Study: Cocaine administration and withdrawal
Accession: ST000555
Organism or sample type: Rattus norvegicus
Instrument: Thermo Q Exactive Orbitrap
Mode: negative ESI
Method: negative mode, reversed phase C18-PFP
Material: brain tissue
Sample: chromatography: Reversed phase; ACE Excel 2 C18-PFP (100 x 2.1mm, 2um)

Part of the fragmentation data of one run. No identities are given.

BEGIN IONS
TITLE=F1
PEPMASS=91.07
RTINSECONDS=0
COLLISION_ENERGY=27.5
91.05 100
70.87 7
58.97 2
88.98 2
74.88 1
END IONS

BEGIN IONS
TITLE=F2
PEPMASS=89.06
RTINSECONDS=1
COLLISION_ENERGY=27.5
88.88 100
88.17 10
END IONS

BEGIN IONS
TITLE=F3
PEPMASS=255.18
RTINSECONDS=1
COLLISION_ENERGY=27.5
236.85 100
255.06 38
245.43 14
211.09 12
235.80 12
242.21 10
238.19 8
192.99 8
234.03 5
214.63 4
155.23 3
226.06 3
182.92 3
234.83 2
226.81 2
231.76 2
136.77 2
242.94 2
162.83 2
END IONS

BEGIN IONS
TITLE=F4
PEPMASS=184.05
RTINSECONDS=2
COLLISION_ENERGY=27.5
88.93 100
139.13 95
165.02 78
68.93 46
140.03 25
100.73 22
165.97 20
141.19 15
108.88 13
156.86 10
125.22 9
123.08 7
153.14 6
102.02 5
96.92 5
56.98 5
143.26 4
85.11 4
83.04 4
74.65 4
95.11 3
113.06 3
92.76 2
73.13 2
112.19 2
167.03 2
124.13 2
163.27 2
167.68 2
END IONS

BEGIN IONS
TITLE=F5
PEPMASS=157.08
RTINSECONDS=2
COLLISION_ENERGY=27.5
157.09 100
113.10 7
139.06 3
114.18 1
141.08 1
100.93 1
111.09 1
END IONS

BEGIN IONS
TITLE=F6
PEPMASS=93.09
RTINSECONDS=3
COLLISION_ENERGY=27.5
92.88 100
END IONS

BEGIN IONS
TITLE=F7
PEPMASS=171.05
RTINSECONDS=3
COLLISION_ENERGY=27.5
171.13 100
127.02 28
153.13 22
125.02 10
152.00 4
113.02 3
125.95 2
143.81 2
110.98 1
75.04 1
107.03 1
128.13 1
84.89 1
END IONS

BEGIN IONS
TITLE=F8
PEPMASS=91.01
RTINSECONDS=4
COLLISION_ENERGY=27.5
90.90 100
70.96 6
59.06 4
88.93 2
END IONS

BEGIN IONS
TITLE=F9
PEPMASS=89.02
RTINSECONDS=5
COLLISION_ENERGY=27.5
88.90 100
87.92 6
END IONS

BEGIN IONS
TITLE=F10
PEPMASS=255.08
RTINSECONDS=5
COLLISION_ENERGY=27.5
236.89 100
255.20 50
211.05 20
136.97 13
235.99 8
232.16 7
237.83 7
212.20 5
129.99 4
167.13 4
192.28 4
224.98 4
165.07 4
210.03 4
235.34 4
113.05 3
233.15 2
233.91 2
212.93 1
190.89 1
180.15 1
197.07 1
END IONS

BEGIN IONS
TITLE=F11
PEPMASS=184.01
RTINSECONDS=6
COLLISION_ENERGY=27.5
139.07 100
165.03 62
89.07 59
154.89 25
139.94 22
87.02 18
141.09 17
136.89 14
166.84 14
125.01 13
121.07 9
166.14 9
56.87 9
69.01 8
184.13 6
156.03 6
153.07 5
119.03 5
135.13 4
110.96 3
151.09 3
157.08 3
96.05 2
END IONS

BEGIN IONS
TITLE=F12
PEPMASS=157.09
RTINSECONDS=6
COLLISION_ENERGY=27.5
157.11 100
113.00 6
139.07 4
139.98 2
138.00 2
112.19 2
111.32 1
100.90 1
117.16 1
97.07 1
98.98 1
130.15 1
129.15 1
123.93 1
114.00 1
END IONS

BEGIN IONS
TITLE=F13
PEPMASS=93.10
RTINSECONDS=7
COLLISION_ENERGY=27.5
92.88 100
END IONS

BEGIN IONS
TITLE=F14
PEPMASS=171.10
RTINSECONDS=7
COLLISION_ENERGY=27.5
171.00 100
127.12 22
152.95 19
126.11 12
125.00 6
128.07 4
114.94 2
153.84 1
100.06 1
97.05 1
98.00 1
150.01 1
119.00 1
111.96 1
END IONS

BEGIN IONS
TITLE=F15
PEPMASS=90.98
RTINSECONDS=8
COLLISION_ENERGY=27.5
90.86 100
70.93 6
58.88 5
88.97 1
END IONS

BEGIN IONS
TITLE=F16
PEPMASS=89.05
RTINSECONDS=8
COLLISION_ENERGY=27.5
88.89 100
88.01 6
END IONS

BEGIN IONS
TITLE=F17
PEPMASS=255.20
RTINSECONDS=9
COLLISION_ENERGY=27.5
236.99 100
255.15 26
237.94 9
235.94 7
246.49 7
210.89 7
184.23 4
234.18 3
192.85 3
185.14 2
247.15 2
229.02 2
178.95 2
212.18 2
245.16 1
239.41 1
175.13 1
191.97 1
END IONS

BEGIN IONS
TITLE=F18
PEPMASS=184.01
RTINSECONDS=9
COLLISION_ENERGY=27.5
138.90 100
140.17 47
165.01 26
89.03 23
69.21 8
101.23 7
112.73 6
141.04 6
155.09 5
166.96 5
166.07 5
167.89 4
57.01 4
137.06 4
132.82 3
152.84 3
109.22 3
139.52 3
98.13 3
142.04 2
154.30 2
125.06 1
END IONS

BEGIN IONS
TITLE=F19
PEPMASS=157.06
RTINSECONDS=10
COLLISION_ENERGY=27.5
157.07 100
113.02 7
112.14 3
139.13 2
114.94 1
141.33 1
116.94 1
95.08 1
83.95 1
END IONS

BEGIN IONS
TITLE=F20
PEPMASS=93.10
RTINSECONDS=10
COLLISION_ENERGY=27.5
92.90 100
71.93 1
END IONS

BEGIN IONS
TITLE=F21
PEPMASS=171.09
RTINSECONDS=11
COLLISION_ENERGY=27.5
171.09 100
153.07 21
127.10 17
126.43 11
125.14 10
127.90 5
113.04 3
152.14 3
154.17 3
150.83 2
59.12 2
143.11 2
99.15 2
109.19 1
96.93 1
129.29 1
140.08 1
END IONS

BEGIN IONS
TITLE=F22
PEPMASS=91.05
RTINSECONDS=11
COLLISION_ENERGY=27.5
90.93 100
70.98 7
59.03 5
88.92 4
END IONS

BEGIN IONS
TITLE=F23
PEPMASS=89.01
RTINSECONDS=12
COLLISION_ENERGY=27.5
88.89 100
END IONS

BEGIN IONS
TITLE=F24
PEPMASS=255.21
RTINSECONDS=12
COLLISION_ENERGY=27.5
236.82 100
255.24 49
237.92 20
235.70 17
233.60 17
192.88 7
211.07 6
231.99 6
211.99 6
246.39 4
233.00 2
247.03 2
109.04 2
245.39 2
137.08 2
197.29 2
241.31 1
126.91 1
147.92 1
243.00 1
238.77 1
128.98 1
228.37 1
END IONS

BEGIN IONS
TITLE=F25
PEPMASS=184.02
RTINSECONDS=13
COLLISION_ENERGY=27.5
138.90 100
88.99 45
165.09 41
155.04 10
69.01 10
167.11 10
166.14 8
168.30 7
101.05 7
139.85 7
164.49 6
116.89 6
120.99 6
70.92 6
140.96 5
156.96 4
58.98 4
110.12 3
97.60 3
155.92 3
114.02 3
132.85 2
109.01 2
124.91 2
93.01 2
134.84 2
102.74 2
137.00 2
95.00 1
123.03 1
112.19 1
END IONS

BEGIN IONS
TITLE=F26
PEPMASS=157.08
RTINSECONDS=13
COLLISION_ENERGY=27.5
157.01 100
113.04 9
138.90 6
110.96 1
100.64 1
101.93 1
END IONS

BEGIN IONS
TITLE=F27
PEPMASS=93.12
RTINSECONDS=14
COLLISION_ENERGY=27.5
92.88 100
END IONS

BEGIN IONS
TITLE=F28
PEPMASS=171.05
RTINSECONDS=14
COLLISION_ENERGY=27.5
171.11 100
127.10 32
153.05 18
125.08 15
110.38 3
85.17 2
144.10 2
127.90 2
142.12 2
73.07 1
131.98 1
105.88 1
140.94 1
140.04 1
111.02 1
123.99 1
58.99 1
98.94 1
82.89 1
END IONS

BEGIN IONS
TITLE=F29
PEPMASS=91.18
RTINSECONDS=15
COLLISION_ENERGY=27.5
90.94 100
70.85 8
88.96 5
59.05 4
END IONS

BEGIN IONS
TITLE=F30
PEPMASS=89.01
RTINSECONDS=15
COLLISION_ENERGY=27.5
88.99 100
87.85 5
END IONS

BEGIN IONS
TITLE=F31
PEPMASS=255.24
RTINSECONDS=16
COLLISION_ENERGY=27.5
237.04 100
255.18 53
236.28 22
211.06 13
246.68 11
237.97 8
233.99 7
210.18 7
85.16 6
245.66 6
239.06 4
191.11 4
136.89 2
123.23 2
179.98 2
247.51 2
113.22 1
223.00 1
109.07 1
END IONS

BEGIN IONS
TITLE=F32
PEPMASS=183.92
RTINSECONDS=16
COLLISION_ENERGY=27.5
139.12 100
165.07 63
89.00 53
140.09 20
125.06 14
141.04 13
184.24 12
143.00 9
59.98 9
127.09 8
96.91 7
135.33 6
109.05 6
112.94 5
136.94 5
165.72 5
121.29 5
167.95 5
155.88 5
153.87 4
63.94 4
57.18 4
98.85 3
68.90 2
94.87 2
128.05 2
92.26 2
101.17 1
111.30 1
END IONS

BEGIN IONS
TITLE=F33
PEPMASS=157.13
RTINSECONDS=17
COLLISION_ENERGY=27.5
157.04 100
113.09 8
139.00 8
114.02 2
116.86 1
129.00 1
127.76 1
110.92 1
95.01 1
99.00 1
136.02 1
71.07 1
END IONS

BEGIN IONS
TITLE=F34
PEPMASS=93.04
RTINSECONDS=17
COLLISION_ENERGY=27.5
93.00 100
END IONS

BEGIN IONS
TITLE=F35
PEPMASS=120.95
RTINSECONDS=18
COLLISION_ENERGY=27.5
121.05 100
77.06 5
END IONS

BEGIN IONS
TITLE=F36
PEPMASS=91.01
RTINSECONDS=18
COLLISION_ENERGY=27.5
90.94 100
70.92 6
59.00 6
88.93 2
END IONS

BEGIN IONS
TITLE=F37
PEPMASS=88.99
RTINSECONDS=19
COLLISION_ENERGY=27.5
88.89 100
END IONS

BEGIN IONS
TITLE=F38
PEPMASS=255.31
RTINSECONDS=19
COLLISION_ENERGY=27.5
236.96 100
254.98 26
236.26 21
210.92 10
246.56 8
237.77 6
224.66 4
197.17 4
192.12 3
233.04 3
169.13 3
227.29 3
245.56 3
96.03 2
212.31 2
226.35 2
242.05 2
161.84 2
192.81 1
END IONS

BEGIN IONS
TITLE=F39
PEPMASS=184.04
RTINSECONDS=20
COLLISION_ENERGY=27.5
88.93 100
165.02 99
139.13 82
140.06 44
100.83 12
121.95 11
121.15 9
122.96 8
136.99 8
166.06 6
57.05 6
61.01 6
140.97 6
136.03 5
168.02 5
109.05 5
114.03 5
110.14 4
113.05 3
97.35 3
147.17 2
184.06 2
END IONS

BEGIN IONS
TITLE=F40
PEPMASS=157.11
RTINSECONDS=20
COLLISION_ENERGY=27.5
157.01 100
113.06 10
139.00 6
111.12 3
112.35 2
98.95 2
113.88 2
57.01 1
128.96 1
138.15 1
140.03 1
119.84 1
59.07 1
128.13 1
95.01 1
END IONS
